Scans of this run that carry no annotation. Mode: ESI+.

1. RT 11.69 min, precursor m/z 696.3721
**+++ (30-100%)** 696.3762; 409.3547
**++ (10-30%)** 693.1137; 186.1701; 410.3447; 438.8911; 448.0521; 692.9278; 642.0840; 525.4641; 479.3912; 692.7926; 590.2664; 438.3904

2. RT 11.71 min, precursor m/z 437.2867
**+++ (30-100%)** 437.2843
**++ (10-30%)** 163.0280; 321.2206; 255.1154; 325.2770; 162.9450; 124.0635; 185.0144; 184.9267; 123.1241; 339.2949; 159.0099; 237.2083; 217.1303

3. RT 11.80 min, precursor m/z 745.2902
**+++ (30-100%)** 745.2885
**++ (10-30%)** 729.1158; 313.2512; 743.6071
**+ (0-10%)** 409.8344; 117.1102; 233.2113; 195.0302; 461.3546; 489.2295; 696.8107; 419.3433; 224.2051; 400.3277

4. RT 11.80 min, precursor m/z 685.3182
**+++ (30-100%)** 685.3093; 380.3193; 683.7622; 215.1739; 554.9632; 467.3802; 382.9739; 525.8918; 583.9885; 310.2232; 438.3504; 682.3057; 124.0983; 383.2658

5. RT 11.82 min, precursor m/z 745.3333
**+++ (30-100%)** 745.3293
**++ (10-30%)** 496.4306; 380.3242; 438.3704; 487.4271; 389.3304
**+ (0-10%)** 743.6322; 729.6256; 496.9351; 680.9260; 467.4052; 681.5954; 554.4803; 186.1703

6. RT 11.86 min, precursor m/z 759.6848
**+++ (30-100%)** 759.6808
**++ (10-30%)** 380.3322; 671.3317; 99.1026; 371.3135; 197.1557; 396.0114; 417.2782; 728.6340; 385.9946; 302.2742; 402.8416; 426.3469; 641.5601

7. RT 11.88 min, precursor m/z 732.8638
**+++ (30-100%)** 732.8649
**++ (10-30%)** 563.4638; 642.0135; 729.6002; 583.4847; 670.5792; 397.3192; 554.4713; 371.3083; 464.1232; 471.8863; 730.5913; 267.2195; 679.5677

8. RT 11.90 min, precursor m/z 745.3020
**+++ (30-100%)** 745.3033
**+ (0-10%)** 438.8686; 273.2301; 409.3332; 409.8298; 743.6227; 186.1580; 380.3083; 447.3618; 438.3557; 389.3208; 525.4322; 371.7979; 505.4205

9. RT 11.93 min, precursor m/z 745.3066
**+++ (30-100%)** 745.3054
**+ (0-10%)** 467.8936; 496.4157; 380.3088; 447.3703; 409.3324; 466.3811; 710.8486; 679.5793; 525.4490; 438.3645; 554.4551; 564.4773; 389.3246

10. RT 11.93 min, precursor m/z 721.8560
**+++ (30-100%)** 721.8500
**++ (10-30%)** 438.3596; 718.5982; 409.3382; 707.6144; 679.5827; 380.3111; 718.3345; 685.5749; 389.3183; 641.5344; 313.2531; 583.9796; 692.5629

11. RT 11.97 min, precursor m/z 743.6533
**+++ (30-100%)** 438.3648; 641.5452; 380.3169; 409.8393; 621.5311; 438.8672; 728.6285; 468.3961; 691.6126; 505.4142; 175.1654; 389.3942; 496.9265; 467.0754

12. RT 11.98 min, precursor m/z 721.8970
**+++ (30-100%)** 721.9020
**++ (10-30%)** 409.3625; 380.3366; 473.4082; 195.0545
**+ (0-10%)** 438.8934; 671.1282; 670.6097; 373.3247; 587.1949; 489.4171; 401.3499; 529.1255; 97.1271

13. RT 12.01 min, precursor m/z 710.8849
**+++ (30-100%)** 710.8853; 438.3758; 409.3667
**++ (10-30%)** 707.3820; 380.3325; 371.3243; 641.5980; 696.6236; 448.3992; 708.4010; 531.5116; 455.0757; 612.5577; 468.0818

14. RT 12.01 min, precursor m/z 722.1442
**+++ (30-100%)** 722.1439
**++ (10-30%)** 380.3329; 467.9184; 435.3784; 186.1635; 718.8713; 563.4874; 720.6272; 467.4106; 447.3860; 503.0674; 102.0927; 641.5698; 475.4140

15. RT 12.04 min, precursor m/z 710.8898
**+++ (30-100%)** 710.8909
**++ (10-30%)** 641.5795; 409.3690; 438.3836; 380.3392; 674.1268; 708.3944; 584.0233; 707.6459; 707.3886; 707.8765
**+ (0-10%)** 525.4654; 487.4403; 281.9149

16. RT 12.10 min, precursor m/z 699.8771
**+++ (30-100%)** 699.8754; 612.5543; 554.4916; 313.2764
**++ (10-30%)** 516.4566; 525.4682; 496.9396; 409.8726; 696.6327; 698.0324; 248.2254; 696.1393; 447.3927; 561.4901

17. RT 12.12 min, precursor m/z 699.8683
**+++ (30-100%)** 699.8681; 313.7666; 467.8985; 496.9362; 696.6277; 438.8818; 429.3779; 696.3521; 584.0233; 380.3234; 117.1145; 438.3825; 583.5347; 487.4165

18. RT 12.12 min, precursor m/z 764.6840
**+++ (30-100%)** 764.6880; 380.3359
**++ (10-30%)** 747.4130; 221.0547; 554.4800; 728.6582; 707.2701; 728.8943; 554.9805; 247.8896; 467.9096; 761.6641; 169.1261; 497.4445

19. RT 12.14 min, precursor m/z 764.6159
**+++ (30-100%)** 764.6218
**++ (10-30%)** 186.1465; 760.9473; 737.5897; 679.5540
**+ (0-10%)** 157.1273; 419.7891; 409.3161; 754.5554; 566.1343; 458.3500; 753.8566; 460.1739; 447.3507

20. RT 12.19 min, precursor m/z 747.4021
**+++ (30-100%)** 747.4129; 745.3317; 744.9980
**++ (10-30%)** 467.9108; 525.4580; 313.2645; 351.2961; 584.0125; 745.6548; 417.0264; 416.0338; 711.1301; 102.0866; 438.3847

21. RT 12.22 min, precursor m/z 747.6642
**+++ (30-100%)** 747.6674
**++ (10-30%)** 351.7925; 115.0997; 743.8972; 744.4261; 496.4269; 380.3334; 352.1841; 186.1671; 440.7010; 416.6841; 438.3745; 140.0945; 721.6230

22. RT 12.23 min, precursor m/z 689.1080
**+++ (30-100%)** 689.1009; 380.3311
**++ (10-30%)** 113.0856; 410.3691; 636.7731; 496.4312; 685.8492; 686.9922; 436.6868; 435.7152; 455.0524; 546.4957; 180.0903; 303.2489

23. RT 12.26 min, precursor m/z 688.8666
**+++ (30-100%)** 688.8593; 685.3602; 685.5543
**++ (10-30%)** 554.4828; 621.5610; 526.4955; 389.3348; 685.6013; 163.1410; 507.4427; 313.2648; 487.4277; 553.8948; 624.0475

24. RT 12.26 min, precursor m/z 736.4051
**+++ (30-100%)** 736.4068; 699.8702; 438.3791
**++ (10-30%)** 700.3665; 244.2189; 410.3472; 467.4079; 342.2854; 407.3001; 733.6399; 700.1228; 732.8915; 554.4831; 525.4617

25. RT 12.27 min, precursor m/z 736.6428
**+++ (30-100%)** 736.6498
**++ (10-30%)** 409.8482; 612.5346; 467.4027; 380.8204; 699.6212; 525.9720; 700.3543; 400.3419; 379.8190; 255.2091; 447.3867; 91.0016; 670.5822

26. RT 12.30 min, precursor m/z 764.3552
**+++ (30-100%)** 764.3589
**+ (0-10%)** 438.3883; 429.3745; 467.4093; 554.9828; 496.4213; 584.0334; 761.1731; 380.3246; 467.9088; 389.3312; 747.6490; 215.1904; 467.7043

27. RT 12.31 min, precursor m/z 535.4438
**+++ (30-100%)** 535.4426
**++ (10-30%)** 237.0349; 510.2778; 263.1891; 184.0133; 183.0464; 195.0564; 309.0673; 193.0485; 235.0677; 251.1321; 283.1581; 399.3273; 487.4503

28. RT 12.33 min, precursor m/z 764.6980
**+++ (30-100%)** 764.6976
**+ (0-10%)** 409.3572; 380.8319; 467.9186; 313.2673; 737.6657; 467.4184; 612.5372; 438.8947; 438.3809; 496.9336; 117.1147; 495.4252; 468.9113

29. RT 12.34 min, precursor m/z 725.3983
**+++ (30-100%)** 725.3979
**++ (10-30%)** 554.4974; 438.8831; 525.4609; 688.8619; 722.3953; 380.8271; 516.4471; 689.1315; 584.0120; 467.4039; 302.2907; 641.0773; 721.9466

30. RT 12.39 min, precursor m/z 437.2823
**+++ (30-100%)** 437.2831
**++ (10-30%)** 163.0335; 303.1719; 235.1008; 90.9953; 301.2326; 305.3690; 395.2477; 133.0186; 191.0647; 207.1473; 401.2864; 158.9958; 219.1571

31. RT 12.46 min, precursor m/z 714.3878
**+++ (30-100%)** 714.3839; 711.1323
**++ (10-30%)** 454.7322; 555.0144; 613.5591; 710.6248; 525.4708; 641.5568; 454.4071; 351.2993; 681.4017; 467.3994; 711.0295; 712.1230

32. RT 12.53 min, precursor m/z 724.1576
**+++ (30-100%)** 722.3970; 724.1515; 613.0468; 496.4485; 497.4465; 721.9147; 117.1151; 468.4301; 721.6464; 389.3394; 710.3018; 438.3808; 313.2731; 686.4025

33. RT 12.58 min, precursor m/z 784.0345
**+++ (30-100%)** 784.0328
**++ (10-30%)** 380.3213; 351.2929; 467.4117; 244.2214; 583.5206; 750.6696; 762.1666; 640.5878; 99.1017; 468.4026; 679.5981; 554.9720; 729.1473

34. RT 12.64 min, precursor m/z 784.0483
**+++ (30-100%)** 784.0517
**++ (10-30%)** 563.5053; 496.9457; 467.9144; 371.3175; 525.4754; 751.4148; 780.4351; 496.4424; 751.1462; 750.9281; 244.7258; 622.5588; 402.8819

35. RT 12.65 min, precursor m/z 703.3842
**+++ (30-100%)** 703.3763; 159.0004; 467.4182; 389.3445; 700.1324
**++ (10-30%)** 699.8773; 584.0219; 525.4626; 699.6177; 448.4539; 331.2934; 590.8480; 666.9008; 447.3977

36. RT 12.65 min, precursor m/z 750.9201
**+++ (30-100%)** 750.9218
**++ (10-30%)** 467.4123; 525.4739; 516.9512; 389.3336; 351.3096; 173.1650; 584.0126; 377.3199; 747.6489; 612.5469; 228.8681; 417.3599; 518.8004

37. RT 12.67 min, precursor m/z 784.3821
**+++ (30-100%)** 784.3790
**++ (10-30%)** 447.3790; 737.6656; 751.4266; 409.8496; 438.3883; 782.7029; 525.4778; 555.5013; 467.4172; 757.6816; 621.5693
**+ (0-10%)** 714.3878; 313.2696

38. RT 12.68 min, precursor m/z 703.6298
**+++ (30-100%)** 703.6346; 700.1424
**++ (10-30%)** 699.8649; 670.6119; 702.0253; 700.8662; 700.6326; 618.6433; 306.2817; 630.8729; 373.3136; 701.6935; 667.3446; 700.3295

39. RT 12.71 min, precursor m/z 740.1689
**+++ (30-100%)** 740.1653; 496.4318; 409.3580; 670.6118
**++ (10-30%)** 583.5276; 159.0078; 554.4961; 267.2497; 737.6821; 325.2943; 131.1191; 96.0991; 662.2410; 351.8034

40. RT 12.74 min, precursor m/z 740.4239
**+++ (30-100%)** 740.4267; 703.6412; 736.9092; 389.3417; 703.3907; 438.4011; 545.9966; 575.0318; 554.5126; 689.1463; 173.1443; 447.4084; 468.1541; 725.6564

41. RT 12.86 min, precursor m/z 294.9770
**+++ (30-100%)** 115.9791; 117.9745
**++ (10-30%)** 119.9720; 158.9836; 116.9869; 229.9863; 211.9721; 133.9891; 231.9766; 135.9944; 231.1191; 140.1360; 169.0034; 212.0649

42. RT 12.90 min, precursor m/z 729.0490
**+++ (30-100%)** 729.0496
**++ (10-30%)** 725.7936; 575.4501; 496.3625; 447.3249; 612.9487; 634.4592; 435.6732; 725.3019; 726.6605; 525.9009; 551.7451; 577.4596; 380.7838

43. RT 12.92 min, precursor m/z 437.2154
**+++ (30-100%)** 437.2157
**++ (10-30%)** 163.0063; 217.1091; 435.3465; 207.0351; 107.9743; 158.9698; 256.0627; 235.1803; 326.2410; 255.0717; 183.1229; 121.1048; 140.0896

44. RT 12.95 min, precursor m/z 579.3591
**+++ (30-100%)** 579.3595
**++ (10-30%)** 373.2453; 375.2444; 357.2477; 353.2572; 193.0065; 189.0226; 325.2164; 175.0038; 327.1264; 445.2835; 453.2090
**+ (0-10%)** 513.2272; 327.2324

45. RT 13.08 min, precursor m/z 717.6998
**+++ (30-100%)** 717.6946; 714.4467; 713.9439; 703.1896; 583.3552; 194.9923; 230.0397; 714.6272; 416.2549; 447.2712; 497.8022; 408.7294; 684.9543; 687.9491

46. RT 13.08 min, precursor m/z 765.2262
**+++ (30-100%)** 765.2273
**++ (10-30%)** 273.1776; 157.0963; 728.6986; 467.7843; 525.3325; 737.4601; 613.3797; 728.9501; 751.2089; 173.0991; 729.1963; 705.9862; 287.1807

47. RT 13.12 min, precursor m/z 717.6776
**+++ (30-100%)** 717.6732; 714.1683; 713.9094; 454.9325; 714.4106
**++ (10-30%)** 467.7654; 531.9818; 714.6924; 715.6021; 497.2859; 584.1107; 670.4133; 142.0903; 609.3847

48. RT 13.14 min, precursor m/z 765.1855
**+++ (30-100%)** 765.1883; 554.3179
**++ (10-30%)** 729.1634; 87.0371; 409.7197; 479.2502; 625.6782; 583.3280; 612.8497; 448.9059; 754.7327; 525.2953; 750.6652; 207.1130

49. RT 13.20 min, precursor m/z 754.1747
**+++ (30-100%)** 754.1697; 447.3168; 717.6614; 583.3361; 389.2217; 233.1516; 313.1671; 342.1803; 670.3734; 739.4446; 497.2922; 525.2843; 751.6786; 525.7986

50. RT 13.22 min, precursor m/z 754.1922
**+++ (30-100%)** 754.1844; 583.8448; 641.3793; 380.7148; 157.0891
**++ (10-30%)** 751.4501; 583.3334; 505.2781; 751.1804; 545.8055; 504.2850; 381.7059; 389.2173; 313.1894

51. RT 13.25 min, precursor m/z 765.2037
**+++ (30-100%)** 765.2055
**++ (10-30%)** 409.7303; 554.3273; 682.4490; 528.6492; 267.1549; 458.7621; 737.4382; 124.0669; 133.0772; 228.1642; 380.7127; 169.0741; 438.7541

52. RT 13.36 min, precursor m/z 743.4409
**+++ (30-100%)** 743.4394; 740.1942
**++ (10-30%)** 699.4062; 505.2970; 728.9819; 327.2140; 351.2017; 244.1352; 416.2381; 739.4595; 506.3118; 706.6808; 554.3190; 409.2285

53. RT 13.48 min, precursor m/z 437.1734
**+++ (30-100%)** 437.1740
**++ (10-30%)** 435.1918; 322.7141; 95.8642; 435.3004; 162.9907; 255.0505; 294.0137; 198.9922; 299.1419; 249.0385; 261.1759; 327.2070; 407.1415

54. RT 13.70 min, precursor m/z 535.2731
**+++ (30-100%)** 535.2730
**++ (10-30%)** 314.9626; 315.1623; 329.0048; 448.1803; 60.9889; 326.1912; 245.0976; 326.0225
**+ (0-10%)** 348.1509; 354.9565; 267.0282; 140.0603; 260.0451

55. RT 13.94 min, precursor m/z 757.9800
**+++ (30-100%)** 757.9769; 436.2711; 575.5247; 739.0528; 371.2241; 721.6950; 737.5403; 755.2630; 117.0856; 186.1205; 225.1215; 395.2279; 99.0816; 140.0611

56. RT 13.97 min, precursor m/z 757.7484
**+++ (30-100%)** 757.7552
**++ (10-30%)** 525.8398; 754.7751; 447.2793; 641.4255; 754.4910; 754.2339; 721.4796; 735.7057; 264.1671; 357.8894; 115.0770; 755.4470
**+ (0-10%)** 175.1183

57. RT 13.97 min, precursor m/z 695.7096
**+++ (30-100%)** 695.7113
**++ (10-30%)** 583.8853; 496.8219; 493.6720; 692.6474; 677.5530; 505.3327; 252.1645; 487.9644; 447.2734; 496.3459; 117.0914; 279.1756; 434.9156

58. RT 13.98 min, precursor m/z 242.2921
**+++ (30-100%)** 142.1633; 242.2915; 186.2270
**++ (10-30%)** 184.2129; 128.1474; 100.1146
**+ (0-10%)** 187.2317; 143.1668; 145.0822; 174.1160; 86.0995; 101.1190; 211.1289; 143.0887

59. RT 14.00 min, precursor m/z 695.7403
**+++ (30-100%)** 695.7436
**++ (10-30%)** 380.2524; 641.9442; 447.3158; 288.1678; 381.2550; 612.4316; 443.0236; 409.2755; 220.7966; 693.2487; 467.3181; 274.6955; 642.4510

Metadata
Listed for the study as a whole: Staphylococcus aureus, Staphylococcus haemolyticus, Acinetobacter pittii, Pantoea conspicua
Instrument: maXis
This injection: method: C18 reversed phase, positive mode, maXis Impact; extract: 50% methanol; material: bacterial isolate extract
Project: Metabolome vs Metagenome Project
